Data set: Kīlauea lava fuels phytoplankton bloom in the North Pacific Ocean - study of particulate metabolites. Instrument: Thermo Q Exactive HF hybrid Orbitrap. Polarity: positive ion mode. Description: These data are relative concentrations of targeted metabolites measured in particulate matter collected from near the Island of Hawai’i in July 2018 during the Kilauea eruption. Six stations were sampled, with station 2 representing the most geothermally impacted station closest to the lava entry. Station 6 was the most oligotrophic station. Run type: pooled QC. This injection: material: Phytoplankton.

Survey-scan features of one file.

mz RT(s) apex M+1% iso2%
304.690 529 3.9e4 - -
99.014 529 5.2e4 - -
226.991 529 3.3e4 - -
213.185 530 6.4e4 - -
135.081 530 3.1e4 - -
211.988 531 3.7e4 - -
264.965 531 3.6e4 - -
95.044 531 3.1e5 - -
101.079 531 3.7e4 - -
186.185 532 6.2e4 - -
119.086 532 3.3e4 - -
132.035 532 6.6e4 - -
99.014 533 5.6e4 - -
230.248 534 6.2e4 - -
179.126 534 3.7e4 - -
715.063 534 3.1e4 - -
295.190 534 5.5e5 19 -
277.180 534 4.7e5 17 -
102.088 534 8.4e4 - -
358.259 534 8.1e4 - -
249.185 534 7.2e4 - -
102.091 534 7.2e4 - -
335.183 534 6.9e4 - -
137.060 534 5.8e4 - -
313.201 534 5.4e4 - -
217.104 534 4.4e4 - -
139.104 534 3.2e4 - -
267.159 535 9.0e4 - -
181.041 535 4.1e4 - -
90.008 535 3.9e4 - -
112.018 537 5.5e5 - -
130.533 537 5.5e5 - -
307.227 537 7.1e4 - -
91.505 537 3.7e4 - -
225.987 537 3.1e4 - -
244.227 537 7.3e4 - -
267.196 537 6.2e4 - -
112.520 537 4.6e4 - -
249.938 537 3.3e4 - -
163.002 537 3.3e4 - -
311.185 538 9.8e4 - -
180.574 538 6.0e4 - -
187.126 538 3.4e4 - -
100.076 539 4.9e5 - -
193.103 539 2.6e5 - -
102.301 539 5.1e4 - -
133.530 539 4.4e4 - -
246.954 539 4.2e4 - -
251.128 539 3.8e4 - -
160.984 539 3.6e4 - -
117.955 539 3.3e4 - -
359.243 539 2.0e5 37 -
313.179 539 1.9e5 - -
134.090 539 1.4e5 - -
231.138 539 1.0e5 - -
249.149 539 8.6e4 - -
307.096 539 8.3e4 - -
136.100 539 6.4e4 - -
109.960 539 5.2e4 - -
213.924 539 5.0e4 - -
355.175 539 5.0e4 - -
90.009 539 4.9e4 - -
191.089 539 4.6e4 - -
274.090 539 4.3e4 - -
110.081 539 4.3e4 - -
119.085 540 3.5e4 - -
221.077 541 9.1e4 - -
110.060 541 3.5e4 - -
207.175 541 3.1e4 - -
269.211 541 4.4e4 - -
169.046 541 3.7e4 - -
228.232 541 3.6e4 - -
95.044 542 3.2e5 - -
264.965 542 3.3e4 - -
153.127 542 3.1e4 - -
291.122 542 1.0e5 - -
190.058 542 4.5e4 - -
112.520 542 3.9e4 - -
128.107 542 3.2e4 - -
359.745 542 3.1e4 - -
143.011 543 3.2e5 - -
111.538 543 8.9e4 - -
248.051 543 3.3e4 - -
90.526 544 5.5e5 - -
111.541 544 5.2e5 - -
119.069 544 3.3e5 - -
157.029 544 2.7e5 - -
113.036 544 1.6e5 - -
104.071 544 9.7e4 - -
132.035 544 5.9e4 - -
275.452 544 5.4e4 - -
112.038 544 5.2e4 - -
296.256 544 4.7e4 - -
210.035 544 3.3e4 - -
185.023 544 2.7e5 - -
92.037 544 2.4e5 - -
274.511 544 1.2e5 - -
256.264 544 9.2e4 - -
274.032 544 8.3e4 - -
273.104 544 5.7e4 - -
193.974 544 3.2e4 - -
318.281 545 6.6e4 - -
98.014 545 4.1e4 - -
156.994 545 3.5e4 - -
209.573 545 3.3e4 - -
202.509 545 3.2e4 - -
209.043 545 2.9e5 - -
225.030 545 2.3e5 - -
186.222 545 1.5e5 - -
99.532 545 1.4e5 - -
98.061 545 3.7e4 - -
181.048 546 2.1e5 - -
99.014 546 4.5e4 - -
223.013 546 3.8e4 - -
213.018 546 3.3e4 - -
134.097 546 3.2e4 - -
327.008 546 3.1e4 - -
95.044 546 3.3e5 - -
209.154 546 3.7e4 - -
102.088 547 1.2e5 - -
122.618 547 6.4e4 - -
145.073 547 5.2e4 - -
214.253 547 5.1e4 - -
189.065 547 3.1e4 - -
143.011 547 2.9e5 - -
272.222 547 2.3e5 14 -
140.015 547 1.0e5 - -
254.212 547 1.0e5 - -
208.615 547 6.9e4 - -
165.091 547 3.2e4 - -
376.260 548 6.6e5 24 -
95.044 548 3.5e5 - -
209.190 548 2.0e5 - -
421.318 548 1.3e5 - -
309.170 548 9.6e4 - -
398.242 548 9.4e4 - -
255.195 548 8.0e4 - -
220.079 548 4.5e4 - -
228.120 548 3.7e4 - -
140.021 549 5.3e5 - -
102.092 549 8.2e4 - -
292.959 549 6.2e4 - -
227.201 549 8.4e4 - -
92.523 549 5.1e4 - -
166.899 549 3.2e4 - -
95.050 550 1.9e5 - -
195.994 550 2.0e5 - -
103.038 550 1.1e5 - -
90.009 550 6.4e4 - -
249.938 550 4.0e4 - -
260.113 550 4.0e4 - -
339.855 550 3.6e4 - -
95.044 551 3.3e5 - -
186.027 551 3.5e4 - -
221.994 551 3.6e4 - -
297.206 552 4.2e4 - -
112.520 552 4.0e4 - -
197.154 552 3.2e4 - -
318.300 552 5.3e5 16 -
270.964 552 3.3e4 - -
115.016 552 3.1e4 - -
100.076 553 4.6e5 - -
141.014 553 1.0e5 - -
341.196 553 6.2e4 - -
208.099 553 6.2e4 - -
288.253 553 5.7e4 - -
295.190 554 3.0e5 21 -
102.088 555 8.4e4 - -
321.242 555 6.1e4 - -
193.063 555 4.4e4 - -
267.918 555 3.9e4 - -
147.008 555 3.9e4 - -
101.980 555 1.3e5 - -
122.476 555 6.9e4 - -
138.931 555 5.0e4 - -
166.899 555 3.4e4 - -
152.039 555 3.4e4 - -
154.888 555 3.2e4 - -
249.938 556 3.6e4 - -
142.939 556 3.1e4 - -
99.014 557 6.0e4 - -
113.518 557 3.6e4 - -
244.264 558 1.1e5 - -
415.212 558 7.1e4 - -
112.520 558 4.4e4 - -
129.979 558 3.5e4 - -
132.035 559 6.5e4 - -
333.206 559 4.4e4 - -
111.024 559 3.1e4 - -
190.979 559 3.1e4 - -
98.985 560 6.6e4 - -
103.032 560 2.1e5 - -
139.104 560 4.1e4 - -
269.211 560 3.8e4 - -
119.086 560 3.6e4 - -
98.014 561 3.9e4 - -
130.035 561 3.1e4 - -
321.242 561 1.3e5 - -
254.248 561 8.2e4 - -
200.237 561 5.8e4 - -
154.005 562 8.0e4 - -
115.557 562 4.6e4 - -
226.180 562 4.0e4 - -
209.190 562 3.3e4 - -
213.019 562 3.2e4 - -
197.154 563 3.5e4 - -
280.907 563 3.4e4 - -
209.037 564 4.9e4 - -
112.018 564 4.2e5 - -
243.196 564 1.6e5 - -
99.014 564 5.4e4 - -
218.157 564 4.3e4 - -
264.965 564 4.1e4 - -
95.044 565 3.5e5 - -
132.035 565 8.4e4 - -
297.243 565 3.1e4 - -
210.113 565 3.3e4 - -
295.190 566 4.6e4 - -
329.006 566 3.1e4 - -
241.174 566 3.1e4 - -
288.253 567 1.3e5 - -
327.008 567 6.4e4 - -
333.206 567 4.9e4 - -
368.035 567 3.8e4 - -
210.035 567 3.1e4 - -
109.042 567 1.3e5 - -
254.986 568 1.0e5 - -
211.988 568 8.2e4 - -
111.024 568 5.1e4 - -
228.988 568 3.3e4 - -
112.018 569 5.3e5 - -
130.533 569 5.3e5 - -
197.021 569 1.3e5 - -
217.979 569 9.7e4 - -
246.955 569 9.6e4 - -
180.022 569 9.4e4 - -
90.009 569 6.9e4 - -
133.033 569 5.2e4 - -
184.933 569 3.8e4 - -
97.969 569 3.3e4 - -
187.962 569 3.2e4 - -
262.969 569 3.1e4 - -
109.522 569 5.0e5 - -
131.035 569 6.5e4 - -
92.037 570 2.3e5 - -
185.965 570 1.0e5 - -
288.290 570 8.4e4 - -
106.029 570 7.6e4 - -
244.264 570 5.6e4 - -
195.051 570 3.9e4 - -
282.857 570 3.4e4 - -
143.011 570 2.6e5 - -
244.958 570 1.6e5 - -
321.243 570 9.8e4 - -
111.519 570 7.2e4 - -
124.957 570 4.5e4 - -
149.988 570 3.9e4 - -
219.976 570 3.6e4 - -
127.967 570 3.3e4 - -
176.953 570 3.2e4 - -
284.854 570 3.2e4 - -
239.128 571 1.7e5 - -
132.035 571 9.8e4 - -
226.991 571 6.3e4 - -
285.984 571 5.6e4 - -
190.058 571 3.8e4 - -
200.012 571 3.8e4 - -
339.855 571 3.7e4 - -
295.190 571 3.4e4 - -
99.014 572 6.9e4 - -
101.769 572 4.7e4 - -
112.520 572 4.1e4 - -
112.038 572 3.8e4 - -
109.960 572 8.7e4 - -
154.889 572 4.2e4 - -
155.091 572 3.1e4 - -
90.526 573 4.7e5 - -
138.932 573 5.8e4 - -
146.021 573 4.0e4 - -
143.048 573 3.8e4 - -
166.899 573 3.6e4 - -
118.047 573 3.6e4 - -
317.211 573 3.3e4 - -
121.966 573 3.3e4 - -
100.076 574 4.3e5 - -
334.872 574 4.0e4 - -
183.139 574 3.4e4 - -
110.082 575 6.1e4 - -
122.620 575 5.2e4 - -
145.075 575 5.0e4 - -
139.105 575 3.8e4 - -
199.169 575 3.7e4 - -
107.086 575 3.6e4 - -
359.745 575 3.3e4 - -
460.270 575 4.3e5 29 -
92.037 575 2.6e5 - -
119.086 575 1.2e5 - -
297.243 575 8.8e4 - -
281.139 575 8.2e4 - -
437.194 575 7.8e4 - -
144.890 575 6.7e4 - -
135.081 575 5.3e4 - -
211.169 575 5.2e4 - -
213.925 575 5.1e4 - -
151.005 576 4.1e4 - -
120.024 576 3.4e4 - -
220.079 576 3.3e4 - -
262.050 576 3.3e4 - -
152.036 577 9.3e4 - -
99.014 577 5.3e4 - -
258.279 578 1.9e5 19 -
288.290 578 1.2e5 - -
251.164 578 1.0e5 - -
102.301 579 4.2e4 - -
317.211 579 4.0e4 - -
102.088 579 1.1e5 - -
102.092 579 8.0e4 - -
122.618 579 5.9e4 - -
110.081 579 5.6e4 - -
145.073 579 5.3e4 - -
139.103 579 4.8e4 - -
111.024 580 4.5e4 - -
111.081 580 3.6e4 - -
304.690 580 3.4e4 - -
211.062 580 3.2e4 - -
92.037 581 2.7e5 - -
293.211 581 2.1e5 17 -
152.039 581 3.5e4 - -
257.154 581 3.3e4 - -
244.264 581 3.2e4 - -
143.011 582 2.6e5 - -
90.009 582 5.7e4 - -
275.164 582 5.2e4 - -
163.075 582 3.5e4 - -
130.533 582 4.8e5 - -
132.035 582 8.9e4 - -
233.190 582 6.4e4 - -
129.536 582 4.8e4 - -
99.014 582 4.3e4 - -
282.206 582 3.7e4 - -
190.983 582 3.5e4 - -
508.828 582 3.4e4 - -
213.018 582 3.2e4 - -
216.983 582 3.2e4 - -
112.520 583 4.6e4 - -
209.573 583 3.3e4 - -
90.526 583 4.6e5 - -
113.108 583 3.2e4 - -
95.044 584 3.5e5 - -
325.201 584 7.2e4 - -
179.126 584 3.6e4 - -
101.980 585 1.4e5 - -
102.088 585 9.9e4 - -
214.253 585 9.7e4 - -
122.476 585 6.9e4 - -
104.532 585 6.9e4 - -
109.960 585 6.2e4 - -
144.890 585 6.2e4 - -
138.932 585 4.9e4 - -
213.925 585 4.5e4 - -
139.103 585 3.8e4 - -
166.899 585 3.7e4 - -
154.889 585 3.2e4 - -
167.125 585 3.1e4 - -
90.009 585 5.4e4 - -
149.060 585 1.0e5 - -
141.022 585 3.2e4 - -
160.023 587 3.5e4 - -
110.060 587 3.2e4 - -
99.014 587 4.8e4 - -
293.211 588 2.2e5 19 -
304.285 588 8.0e4 - -
115.016 588 4.4e4 - -
99.988 588 3.1e4 - -
172.038 588 4.2e4 - -
103.532 589 5.2e4 - -
111.024 589 3.1e4 - -
116.053 589 3.1e4 - -
123.551 589 1.1e5 - -
102.092 589 8.5e4 - -
92.037 590 2.6e5 - -
220.079 590 3.2e4 - -
249.185 590 4.7e4 - -
193.063 590 3.4e4 - -
181.072 591 3.2e4 - -
132.035 592 7.4e4 - -
267.196 592 4.2e4 - -
204.139 592 3.8e4 - -
280.191 593 2.1e5 - -
179.143 593 4.0e4 - -
234.162 593 3.3e4 - -
209.154 593 4.2e4 - -
289.180 593 3.7e4 - -
128.107 593 3.3e4 - -
92.037 594 2.7e5 - -
108.058 594 4.0e4 - -
267.172 594 3.8e4 - -
90.009 594 4.9e4 - -
174.034 595 9.0e4 - -
182.040 595 3.7e4 - -
